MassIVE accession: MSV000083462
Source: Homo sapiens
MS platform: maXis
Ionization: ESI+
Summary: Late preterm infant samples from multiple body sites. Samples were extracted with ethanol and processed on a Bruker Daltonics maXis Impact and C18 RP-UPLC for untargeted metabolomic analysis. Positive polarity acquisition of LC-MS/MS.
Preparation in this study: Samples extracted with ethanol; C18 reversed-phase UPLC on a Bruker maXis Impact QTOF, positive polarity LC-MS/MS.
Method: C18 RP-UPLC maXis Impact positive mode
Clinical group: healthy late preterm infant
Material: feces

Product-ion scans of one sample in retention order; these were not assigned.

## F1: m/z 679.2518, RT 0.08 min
mass=163.0721;height=1
mass=337.1045;height=55
mass=338.1067;height=13
mass=365.0619;height=1
mass=365.1357;height=100
mass=366.1396;height=25
mass=367.1440;height=3
mass=373.0696;height=1
mass=391.0874;height=2

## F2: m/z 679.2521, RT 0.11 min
mass=243.0969;height=1
mass=337.1039;height=52
mass=338.1092;height=12
mass=339.1132;height=2
mass=365.1357;height=100
mass=366.1410;height=25
mass=367.1445;height=6
mass=391.0863;height=1

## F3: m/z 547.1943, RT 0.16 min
mass=149.0593;height=1
mass=233.0779;height=14
mass=234.0807;height=1
mass=337.1047;height=100
mass=338.1080;height=21
mass=339.1188;height=2

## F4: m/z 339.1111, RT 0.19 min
mass=105.0329;height=31
mass=106.0354;height=4
mass=151.0074;height=6
mass=163.0760;height=21
mass=212.9858;height=6
mass=285.0667;height=4
mass=337.1048;height=100
mass=339.1070;height=4

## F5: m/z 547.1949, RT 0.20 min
mass=233.0777;height=12
mass=234.0851;height=3
mass=337.1052;height=100
mass=338.1072;height=18
mass=339.1094;height=3

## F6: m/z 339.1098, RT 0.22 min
mass=105.0341;height=14
mass=149.0591;height=5
mass=163.0757;height=12
mass=218.9841;height=8
mass=219.9818;height=4
mass=337.1046;height=100
mass=339.1087;height=4

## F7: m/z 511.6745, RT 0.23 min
mass=126.0551;height=14
mass=138.0548;height=100
mass=139.0580;height=7
mass=144.0656;height=11
mass=161.0291;height=9
mass=168.0648;height=32
mass=186.0755;height=20
mass=187.0445;height=13
mass=203.0406;height=10
mass=204.0862;height=37
mass=245.0503;height=38
mass=246.0525;height=8
mass=263.0607;height=52
mass=264.0626;height=11
mass=265.0593;height=9
mass=305.0713;height=30
mass=365.1044;height=44
mass=383.1027;height=8

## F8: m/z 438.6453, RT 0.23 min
mass=126.0552;height=17
mass=138.0550;height=100
mass=139.0577;height=9
mass=143.0186;height=13
mass=144.0653;height=21
mass=161.0291;height=18
mass=168.0649;height=28
mass=173.0295;height=8
mass=185.0287;height=9
mass=186.0758;height=19
mass=187.0444;height=16
mass=203.0404;height=11
mass=204.0867;height=25
mass=245.0505;height=48
mass=246.0513;height=10
mass=263.0613;height=48
mass=264.0644;height=11
mass=305.0698;height=15

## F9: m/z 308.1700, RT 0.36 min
mass=84.0454;height=6
mass=84.0817;height=6
mass=86.0986;height=6
mass=98.0598;height=12
mass=104.1076;height=45
mass=109.0636;height=5
mass=128.0705;height=6
mass=136.0758;height=32
mass=138.0921;height=9
mass=145.0488;height=10
mass=158.0814;height=9
mass=172.0972;height=26
mass=244.1144;height=6
mass=253.1194;height=24
mass=260.1138;height=6
mass=272.1135;height=6
mass=274.1305;height=18
mass=308.1698;height=100

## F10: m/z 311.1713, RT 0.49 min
mass=95.0606;height=4
mass=105.0336;height=25
mass=107.0599;height=13
mass=119.0614;height=5
mass=120.0793;height=4
mass=125.0707;height=3
mass=134.0709;height=8
mass=135.0555;height=12
mass=149.0591;height=46
mass=152.0819;height=100
mass=153.0830;height=6
mass=163.0510;height=6
mass=166.0866;height=3
mass=191.0237;height=4
mass=198.0886;height=4
mass=220.1452;height=4
mass=265.1647;height=2
mass=311.1718;height=4

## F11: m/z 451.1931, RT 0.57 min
mass=148.0604;height=16
mass=162.0908;height=23
mass=164.1069;height=58
mass=165.1122;height=12
mass=180.1016;height=39
mass=192.0649;height=9
mass=216.0870;height=13
mass=222.1131;height=13
mass=231.1122;height=12
mass=240.1230;height=13
mass=258.1338;height=100
mass=259.1371;height=11
mass=272.1467;height=14
mass=336.1530;height=17
mass=337.1390;height=44
mass=396.1754;height=10
mass=397.1623;height=34
mass=415.1718;height=17

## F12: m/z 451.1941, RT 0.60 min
mass=130.0504;height=11
mass=148.0612;height=20
mass=162.0919;height=18
mass=164.1073;height=100
mass=178.1236;height=11
mass=180.1034;height=39
mass=198.1157;height=14
mass=216.0875;height=29
mass=222.1131;height=17
mass=231.1108;height=19
mass=240.1235;height=23
mass=258.1338;height=100
mass=259.1398;height=16
mass=272.1512;height=18
mass=337.1401;height=59
mass=397.1623;height=32
mass=415.1700;height=32
mass=433.1803;height=11
